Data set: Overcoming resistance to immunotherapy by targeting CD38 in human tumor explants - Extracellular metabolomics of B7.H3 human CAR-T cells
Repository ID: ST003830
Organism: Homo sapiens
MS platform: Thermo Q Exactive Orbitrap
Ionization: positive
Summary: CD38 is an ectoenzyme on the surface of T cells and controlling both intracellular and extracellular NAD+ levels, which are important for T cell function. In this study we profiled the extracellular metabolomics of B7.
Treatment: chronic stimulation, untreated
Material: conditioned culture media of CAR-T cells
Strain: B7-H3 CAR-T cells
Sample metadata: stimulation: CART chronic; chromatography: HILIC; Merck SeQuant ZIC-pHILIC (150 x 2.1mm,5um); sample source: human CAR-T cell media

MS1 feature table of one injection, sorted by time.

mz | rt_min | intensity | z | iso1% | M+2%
197.104 | 3.34 | 1.6e6 | - | - | -
290.102 | 3.34 | 9.8e5 | 1 | 19 | -
288.119 | 3.34 | 4.4e5 | - | - | -
166.050 | 3.34 | 3.6e5 | - | - | -
172.061 | 3.36 | 1.1e6 | - | - | -
176.038 | 3.36 | 3.3e5 | - | - | -
142.050 | 3.38 | 3.4e6 | 1 | 6 | -
302.123 | 3.38 | 6.0e5 | - | - | -
198.124 | 3.38 | 4.4e5 | - | - | -
283.122 | 3.38 | 4.0e5 | - | - | -
266.102 | 3.40 | 1.7e6 | - | - | -
255.098 | 3.40 | 8.0e5 | - | - | -
195.059 | 3.40 | 5.6e5 | - | - | -
185.056 | 3.40 | 4.2e5 | - | - | -
187.108 | 3.42 | 2.1e6 | 1 | 11 | -
88.076 | 3.44 | 2.6e6 | - | - | -
217.071 | 3.44 | 6.8e5 | - | - | -
430.099 | 3.44 | 5.2e5 | - | - | -
301.103 | 3.44 | 5.0e5 | - | - | -
265.118 | 3.44 | 4.4e5 | - | - | -
254.064 | 3.44 | 4.3e5 | - | - | -
242.114 | 3.46 | 2.4e6 | - | - | -
326.125 | 3.46 | 2.0e6 | 1 | 14 | -
268.118 | 3.46 | 1.6e6 | 1 | 14 | -
272.060 | 3.46 | 1.6e6 | - | - | -
257.113 | 3.46 | 1.5e6 | - | - | -
221.103 | 3.46 | 1.3e6 | - | - | -
245.150 | 3.46 | 9.6e5 | - | - | -
258.097 | 3.46 | 9.3e5 | - | - | -
121.076 | 3.46 | 9.1e5 | - | - | -
216.069 | 3.46 | 7.4e5 | - | - | -
274.092 | 3.46 | 7.3e5 | - | - | -
277.016 | 3.46 | 6.7e5 | - | - | -
165.066 | 3.46 | 6.7e5 | - | - | -
205.127 | 3.46 | 6.3e5 | - | - | -
271.064 | 3.46 | 5.1e5 | - | - | -
160.133 | 3.46 | 5.1e5 | - | - | -
120.056 | 3.46 | 4.8e5 | - | - | -
325.129 | 3.46 | 4.7e5 | - | - | -
342.134 | 3.46 | 4.3e5 | - | - | -
429.102 | 3.46 | 3.3e5 | - | - | -
343.131 | 3.48 | 1.8e6 | 1 | 20 | -
185.083 | 3.48 | 6.6e5 | - | - | -
185.085 | 3.48 | 4.8e5 | - | - | -
245.077 | 3.48 | 3.5e5 | - | - | -
127.079 | 3.50 | 1.2e6 | - | - | -
127.097 | 3.50 | 5.3e5 | - | - | -
205.064 | 3.50 | 5.2e5 | - | - | -
233.085 | 3.50 | 3.6e5 | - | - | -
201.087 | 3.52 | 2.8e6 | - | - | -
285.125 | 3.52 | 1.9e6 | 1 | 11 | -
144.066 | 3.52 | 9.8e5 | - | - | -
154.061 | 3.52 | 9.3e5 | - | - | -
188.092 | 3.52 | 7.4e5 | - | - | -
127.077 | 3.52 | 7.0e5 | - | - | -
184.133 | 3.52 | 5.2e5 | - | - | -
284.129 | 3.52 | 4.3e5 | - | - | -
243.117 | 3.52 | 4.0e5 | - | - | -
240.087 | 3.52 | 3.8e5 | - | - | -
256.082 | 3.52 | 3.6e5 | - | - | -
289.103 | 3.53 | 1.3e6 | - | - | -
127.096 | 3.53 | 5.8e5 | - | - | -
120.068 | 3.53 | 5.0e5 | - | - | -
109.072 | 3.53 | 3.4e5 | - | - | -
186.090 | 3.55 | 6.3e5 | - | - | -
233.092 | 3.55 | 5.2e5 | - | - | -
319.157 | 3.55 | 3.7e5 | - | - | -
184.061 | 3.57 | 3.3e6 | - | - | -
222.097 | 3.57 | 2.8e6 | 1 | 12 | -
137.046 | 3.57 | 2.6e6 | - | - | -
171.094 | 3.57 | 1.5e6 | - | - | -
151.061 | 3.57 | 8.4e5 | - | - | -
201.124 | 3.57 | 6.7e5 | - | - | -
269.113 | 3.57 | 6.3e5 | - | - | -
378.149 | 3.57 | 6.2e5 | - | - | -
96.068 | 3.57 | 5.0e5 | - | - | -
170.097 | 3.57 | 4.1e5 | - | - | -
139.039 | 3.57 | 3.9e5 | - | - | -
144.928 | 3.57 | 3.4e5 | - | - | -
268.082 | 3.59 | 8.7e5 | - | - | -
150.103 | 3.59 | 7.9e5 | - | - | -
286.104 | 3.59 | 6.4e5 | - | - | -
251.055 | 3.59 | 5.9e5 | - | - | -
305.085 | 3.59 | 4.5e5 | - | - | -
111.055 | 3.61 | 1.7e6 | - | - | -
146.027 | 3.61 | 8.9e5 | - | - | -
227.055 | 3.61 | 3.6e5 | - | - | -
234.159 | 3.61 | 3.4e5 | - | - | -
377.146 | 3.63 | 2.6e6 | - | - | -
127.093 | 3.63 | 2.3e6 | - | - | -
136.087 | 3.63 | 1.8e6 | - | - | -
129.091 | 3.63 | 1.5e6 | - | - | -
200.103 | 3.63 | 8.0e5 | - | - | -
127.071 | 3.63 | 7.0e5 | - | - | -
142.086 | 3.63 | 6.4e5 | - | - | -
120.044 | 3.63 | 4.7e5 | - | - | -
229.118 | 3.65 | 2.3e6 | 1 | 12 | -
245.066 | 3.65 | 1.1e6 | - | - | -
182.045 | 3.65 | 1.0e6 | - | - | -
127.099 | 3.65 | 5.7e5 | - | - | -
138.019 | 3.65 | 5.1e5 | - | - | -
168.077 | 3.65 | 3.7e5 | - | - | -
187.060 | 3.67 | 2.2e6 | - | - | -
118.123 | 3.67 | 1.1e6 | - | - | -
169.050 | 3.67 | 6.5e5 | - | - | -
116.046 | 3.67 | 6.4e5 | - | - | -
110.073 | 3.67 | 5.3e5 | - | - | -
150.066 | 3.67 | 4.9e5 | - | - | -
114.068 | 3.67 | 4.8e5 | - | - | -
208.061 | 3.67 | 3.6e5 | - | - | -
170.073 | 3.69 | 2.6e6 | - | - | -
145.072 | 3.69 | 2.2e6 | - | - | -
127.124 | 3.69 | 1.6e6 | - | - | -
285.108 | 3.69 | 1.4e6 | - | - | -
170.071 | 3.69 | 1.0e6 | - | - | -
135.064 | 3.69 | 9.7e5 | - | - | -
127.072 | 3.69 | 6.4e5 | - | - | -
118.065 | 3.69 | 6.1e5 | - | - | -
362.152 | 3.69 | 5.1e5 | - | - | -
199.072 | 3.69 | 4.9e5 | - | - | -
193.097 | 3.69 | 3.7e5 | - | - | -
177.066 | 3.69 | 3.7e5 | - | - | -
170.100 | 3.69 | 3.4e5 | - | - | -
113.075 | 3.69 | 3.4e5 | - | - | -
196.078 | 3.71 | 3.2e6 | - | - | -
274.055 | 3.71 | 3.1e6 | 1 | 10 | -
86.060 | 3.71 | 1.5e6 | - | - | -
273.059 | 3.71 | 8.6e5 | - | - | -
235.069 | 3.71 | 7.5e5 | - | - | -
248.076 | 3.71 | 3.9e5 | - | - | -
102.066 | 3.71 | 3.9e5 | - | - | -
295.092 | 3.71 | 3.9e5 | - | - | -
283.104 | 3.73 | 1.2e6 | - | - | -
111.092 | 3.73 | 5.8e5 | - | - | -
106.065 | 3.73 | 4.1e5 | - | - | -
213.124 | 3.73 | 3.6e5 | - | - | -
85.076 | 3.75 | 1.0e6 | - | - | -
127.102 | 3.75 | 6.4e5 | - | - | -
111.055 | 3.77 | 3.2e6 | 1 | 7 | -
151.062 | 3.77 | 3.1e6 | - | - | -
195.077 | 3.77 | 2.3e6 | - | - | -
144.085 | 3.77 | 1.6e6 | - | - | -
346.144 | 3.77 | 1.4e6 | - | - | -
99.055 | 3.77 | 1.3e6 | - | - | -
384.129 | 3.77 | 7.0e5 | - | - | -
307.097 | 3.77 | 6.6e5 | - | - | -
73.040 | 3.77 | 5.5e5 | - | - | -
355.122 | 3.77 | 4.1e5 | - | - | -
213.107 | 3.77 | 3.6e5 | - | - | -
308.094 | 3.79 | 2.5e6 | 1 | 15 | -
312.130 | 3.79 | 9.9e5 | - | - | -
197.081 | 3.79 | 3.6e5 | - | - | -
170.091 | 3.81 | 2.0e6 | - | - | -
131.034 | 3.81 | 1.4e6 | - | - | -
162.055 | 3.81 | 1.1e6 | - | - | -
195.081 | 3.81 | 8.5e5 | - | - | -
170.143 | 3.81 | 4.7e5 | - | - | -
231.098 | 3.82 | 2.9e6 | - | - | -
249.123 | 3.82 | 1.2e6 | - | - | -
122.060 | 3.82 | 5.4e5 | - | - | -
190.071 | 3.82 | 4.2e5 | - | - | -
237.048 | 3.82 | 4.0e5 | - | - | -
137.082 | 3.84 | 1.9e6 | - | - | -
125.082 | 3.84 | 1.5e6 | - | - | -
209.102 | 3.84 | 1.2e6 | - | - | -
151.098 | 3.84 | 1.0e6 | - | - | -
149.082 | 3.84 | 9.2e5 | - | - | -
163.098 | 3.84 | 8.6e5 | - | - | -
188.128 | 3.84 | 6.6e5 | - | - | -
181.108 | 3.84 | 6.4e5 | - | - | -
176.093 | 3.84 | 6.4e5 | - | - | -
165.114 | 3.84 | 5.5e5 | - | - | -
205.108 | 3.84 | 5.4e5 | - | - | -
175.098 | 3.84 | 5.1e5 | - | - | -
167.093 | 3.84 | 5.1e5 | - | - | -
191.093 | 3.84 | 4.5e5 | - | - | -
177.114 | 3.84 | 4.2e5 | - | - | -
264.108 | 3.84 | 4.1e5 | - | - | -
164.093 | 3.84 | 3.9e5 | - | - | -
214.108 | 3.84 | 3.9e5 | - | - | -
180.113 | 3.84 | 3.6e5 | - | - | -
216.124 | 3.84 | 3.6e5 | - | - | -
190.098 | 3.84 | 3.3e5 | - | - | -
213.087 | 3.86 | 3.4e6 | - | - | -
127.050 | 3.86 | 2.8e6 | - | - | -
286.092 | 3.86 | 1.2e6 | - | - | -
216.087 | 3.86 | 1.1e6 | - | - | -
75.055 | 3.86 | 6.6e5 | - | - | -
198.087 | 3.86 | 5.6e5 | - | - | -
434.137 | 3.86 | 5.0e5 | - | - | -
376.142 | 3.86 | 4.7e5 | - | - | -
220.082 | 3.86 | 4.1e5 | - | - | -
153.066 | 3.88 | 1.3e6 | - | - | -
150.113 | 3.88 | 1.1e6 | - | - | -
124.039 | 3.88 | 1.1e6 | - | - | -
244.129 | 3.88 | 9.5e5 | - | - | -
196.064 | 3.88 | 8.8e5 | - | - | -
230.139 | 3.88 | 4.0e5 | - | - | -
155.045 | 3.90 | 6.3e5 | - | - | -
180.078 | 3.90 | 4.4e5 | - | - | -
218.103 | 3.90 | 4.4e5 | - | - | -
127.050 | 3.92 | 2.7e6 | - | - | -
116.071 | 3.92 | 1.2e6 | - | - | -
310.113 | 3.92 | 8.0e5 | - | - | -
197.056 | 3.92 | 5.8e5 | - | - | -
222.080 | 3.92 | 5.4e5 | - | - | -
132.066 | 3.92 | 4.9e5 | - | - | -
241.082 | 3.92 | 3.6e5 | - | - | -
138.103 | 3.92 | 3.5e5 | - | - | -
104.071 | 3.94 | 3.1e6 | - | - | -
186.076 | 3.94 | 3.1e6 | 1 | 10 | -
172.053 | 3.94 | 1.3e6 | - | - | -
196.060 | 3.94 | 1.3e6 | - | - | -
232.118 | 3.94 | 7.1e5 | - | - | -
266.066 | 3.94 | 6.5e5 | - | - | -
335.122 | 3.96 | 7.6e5 | - | - | -
197.064 | 3.96 | 7.0e5 | - | - | -
179.082 | 3.96 | 4.0e5 | - | - | -
210.087 | 3.96 | 3.9e5 | - | - | -
343.114 | 3.98 | 3.1e6 | - | - | -
197.129 | 3.98 | 1.7e6 | - | - | -
338.105 | 3.98 | 1.3e6 | - | - | -
355.063 | 3.98 | 1.2e6 | - | - | -
343.064 | 3.98 | 1.1e6 | - | - | -
365.096 | 3.98 | 6.0e5 | - | - | -
186.113 | 3.98 | 4.5e5 | - | - | -
272.077 | 3.98 | 4.0e5 | - | - | -
295.033 | 3.98 | 3.2e5 | - | - | -
85.076 | 4.02 | 1.5e6 | - | - | -
217.082 | 4.02 | 1.0e6 | - | - | -
126.103 | 4.02 | 5.6e5 | - | - | -
128.071 | 4.04 | 1.4e6 | - | - | -
280.062 | 4.04 | 1.1e6 | - | - | -
173.058 | 4.04 | 1.1e6 | - | - | -
297.054 | 4.04 | 9.4e5 | - | - | -
214.091 | 4.04 | 8.9e5 | - | - | -
198.057 | 4.04 | 8.8e5 | - | - | -
172.049 | 4.04 | 8.3e5 | - | - | -
175.083 | 4.04 | 8.0e5 | - | - | -
301.041 | 4.04 | 7.6e5 | - | - | -
344.117 | 4.04 | 5.6e5 | - | - | -
172.002 | 4.04 | 3.7e5 | - | - | -
229.056 | 4.04 | 3.2e5 | - | - | -
410.138 | 4.06 | 8.3e5 | - | - | -
490.176 | 4.06 | 7.9e5 | - | - | -
257.059 | 4.06 | 7.2e5 | - | - | -
246.134 | 4.06 | 3.5e5 | - | - | -
73.076 | 4.08 | 1.9e6 | - | - | -
98.071 | 4.08 | 1.3e6 | - | - | -
110.071 | 4.08 | 8.0e5 | - | - | -
357.088 | 4.08 | 7.8e5 | - | - | -
195.124 | 4.08 | 3.6e5 | - | - | -
178.098 | 4.08 | 3.4e5 | - | - | -
165.077 | 4.08 | 3.3e5 | - | - | -
226.119 | 4.09 | 9.6e5 | - | - | -
291.116 | 4.09 | 9.6e5 | - | - | -
402.127 | 4.09 | 8.4e5 | - | - | -
268.129 | 4.09 | 6.3e5 | - | - | -
296.124 | 4.09 | 4.5e5 | - | - | -
180.075 | 4.09 | 4.4e5 | - | - | -
250.038 | 4.09 | 3.8e5 | - | - | -
229.082 | 4.11 | 1.5e6 | - | - | -
172.067 | 4.11 | 1.2e6 | - | - | -
230.066 | 4.11 | 9.8e5 | - | - | -
194.081 | 4.11 | 9.1e5 | - | - | -
140.107 | 4.11 | 7.4e5 | - | - | -
254.064 | 4.11 | 6.5e5 | - | - | -
171.999 | 4.11 | 5.5e5 | - | - | -
243.061 | 4.11 | 4.8e5 | - | - | -
260.076 | 4.11 | 4.4e5 | - | - | -
180.078 | 4.13 | 1.2e6 | - | - | -
180.021 | 4.13 | 3.5e5 | - | - | -
231.134 | 4.13 | 3.4e5 | - | - | -
259.081 | 4.15 | 8.7e5 | - | - | -
381.155 | 4.15 | 8.3e5 | - | - | -
319.114 | 4.15 | 3.9e5 | - | - | -
284.060 | 4.17 | 1.7e6 | - | - | -
482.215 | 4.17 | 4.8e5 | - | - | -
253.111 | 4.17 | 3.8e5 | - | - | -
288.123 | 4.17 | 3.4e5 | - | - | -
72.044 | 4.17 | 3.3e5 | - | - | -
215.139 | 4.19 | 2.6e6 | 1 | 13 | -
162.076 | 4.19 | 2.5e6 | - | - | -
158.081 | 4.19 | 9.6e5 | - | - | -
224.013 | 4.19 | 9.2e5 | - | - | -
217.104 | 4.19 | 7.1e5 | - | - | -
181.084 | 4.19 | 6.4e5 | - | - | -
160.097 | 4.19 | 4.8e5 | - | - | -
258.108 | 4.21 | 3.0e6 | 1 | 9 | -
114.091 | 4.21 | 2.8e6 | - | - | -
120.066 | 4.21 | 2.6e6 | - | - | -
127.039 | 4.21 | 2.3e6 | - | - | -
190.108 | 4.21 | 2.0e6 | - | - | -
228.087 | 4.21 | 1.2e6 | - | - | -
179.093 | 4.21 | 1.1e6 | - | - | -
147.088 | 4.21 | 7.5e5 | - | - | -
151.087 | 4.21 | 6.4e5 | - | - | -
445.126 | 4.21 | 5.8e5 | - | - | -
86.096 | 4.21 | 5.8e5 | - | - | -
271.113 | 4.21 | 5.6e5 | - | - | -
75.055 | 4.21 | 5.1e5 | - | - | -
257.091 | 4.21 | 4.9e5 | - | - | -
168.113 | 4.21 | 4.5e5 | - | - | -
444.142 | 4.21 | 4.4e5 | - | - | -
98.060 | 4.21 | 4.3e5 | - | - | -
152.093 | 4.21 | 3.6e5 | - | - | -
360.109 | 4.21 | 3.3e5 | - | - | -
481.212 | 4.23 | 2.0e6 | - | - | -
100.076 | 4.23 | 8.4e5 | - | - | -
206.083 | 4.23 | 8.0e5 | - | - | -
283.064 | 4.23 | 5.0e5 | - | - | -
141.102 | 4.23 | 4.9e5 | - | - | -
102.055 | 4.25 | 7.1e5 | - | - | -
307.026 | 4.25 | 5.1e5 | - | - | -
301.074 | 4.25 | 4.6e5 | - | - | -
472.110 | 4.25 | 4.5e5 | - | - | -
367.139 | 4.25 | 4.4e5 | - | - | -
340.114 | 4.25 | 3.5e5 | - | - | -
302.071 | 4.27 | 1.8e6 | - | - | -
368.136 | 4.27 | 1.6e6 | 1 | 17 | -
227.103 | 4.27 | 1.4e6 | - | - | -
386.146 | 4.27 | 1.2e6 | - | - | -
203.053 | 4.27 | 6.2e5 | - | - | -
490.121 | 4.27 | 6.1e5 | - | - | -
181.069 | 4.27 | 4.9e5 | - | - | -
489.124 | 4.27 | 3.9e5 | - | - | -
146.045 | 4.27 | 3.4e5 | - | - | -
224.093 | 4.27 | 3.3e5 | - | - | -
101.071 | 4.29 | 7.3e5 | - | - | -
258.074 | 4.29 | 4.1e5 | - | - | -
164.056 | 4.29 | 3.7e5 | - | - | -
117.066 | 4.29 | 3.3e5 | - | - | -
136.087 | 4.31 | 8.4e5 | - | - | -
174.113 | 4.31 | 4.3e5 | - | - | -
182.081 | 4.31 | 3.8e5 | - | - | -
164.093 | 4.31 | 3.3e5 | - | - | -
134.118 | 4.33 | 8.6e5 | - | - | -
158.118 | 4.33 | 7.9e5 | - | - | -
271.093 | 4.33 | 4.8e5 | - | - | -
355.063 | 4.33 | 3.6e5 | - | - | -
157.050 | 4.34 | 2.3e6 | 1 | 12 | -
440.149 | 4.34 | 9.9e5 | - | - | -
139.039 | 4.34 | 8.9e5 | - | - | -
175.080 | 4.34 | 4.8e5 | - | - | -
243.103 | 4.34 | 4.0e5 | - | - | -
303.071 | 4.34 | 3.7e5 | - | - | -
204.087 | 4.36 | 2.8e6 | 1 | 8 | -
114.037 | 4.36 | 1.8e6 | - | - | -
305.124 | 4.36 | 1.6e6 | - | - | -
532.197 | 4.36 | 1.5e6 | 1 | 24 | -
222.087 | 4.36 | 1.1e6 | - | - | -
213.099 | 4.36 | 1.1e6 | - | - | -
144.079 | 4.36 | 5.8e5 | - | - | -
143.075 | 4.36 | 4.5e5 | - | - | -
707.226 | 4.36 | 4.4e5 | - | - | -
203.103 | 4.36 | 3.6e5 | - | - | -
234.097 | 4.36 | 3.3e5 | - | - | -
324.092 | 4.38 | 1.3e6 | - | - | -
142.050 | 4.38 | 7.5e5 | - | - | -
107.060 | 4.38 | 7.4e5 | - | - | -
408.167 | 4.38 | 5.7e5 | - | - | -
332.112 | 4.38 | 4.4e5 | - | - | -
292.128 | 4.38 | 3.9e5 | - | - | -
126.055 | 4.40 | 2.8e6 | - | - | -
202.108 | 4.40 | 2.3e6 | - | - | -
250.092 | 4.40 | 1.7e6 | - | - | -
392.076 | 4.40 | 7.9e5 | - | - | -
407.183 | 4.40 | 7.3e5 | - | - | -
136.062 | 4.40 | 7.0e5 | - | - | -
187.072 | 4.40 | 6.8e5 | - | - | -
254.114 | 4.40 | 5.0e5 | - | - | -
298.103 | 4.40 | 4.7e5 | - | - | -
393.070 | 4.40 | 3.9e5 | - | - | -
353.295 | 4.40 | 3.8e5 | - | - | -
727.208 | 4.42 | 2.4e6 | 1 | 35 | 19
134.027 | 4.42 | 2.0e6 | - | - | -
597.206 | 4.42 | 1.7e6 | 1 | 34 | -
152.057 | 4.42 | 1.7e6 | - | - | -
230.114 | 4.42 | 1.2e6 | - | - | -
91.054 | 4.42 | 7.9e5 | - | - | -
246.114 | 4.42 | 7.7e5 | - | - | -
252.090 | 4.42 | 7.5e5 | - | - | -
312.105 | 4.42 | 6.2e5 | - | - | -
113.043 | 4.42 | 5.0e5 | - | - | -
392.287 | 4.42 | 4.4e5 | - | - | -
206.048 | 4.42 | 3.9e5 | - | - | -
325.121 | 4.42 | 3.8e5 | - | - | -
400.245 | 4.42 | 3.8e5 | - | - | -
176.038 | 4.42 | 3.6e5 | - | - | -
323.095 | 4.42 | 3.2e5 | - | - | -
353.146 | 4.44 | 6.8e5 | - | - | -
244.118 | 4.44 | 3.5e5 | - | - | -
91.053 | 4.44 | 3.2e5 | - | - | -
329.143 | 4.46 | 3.1e6 | - | - | -
291.127 | 4.46 | 2.2e6 | - | - | -
397.081 | 4.46 | 1.5e6 | - | - | -
146.118 | 4.46 | 1.4e6 | - | - | -
184.097 | 4.46 | 1.2e6 | - | - | -
353.087 | 4.46 | 7.8e5 | - | - | -
198.096 | 4.46 | 6.9e5 | - | - | -
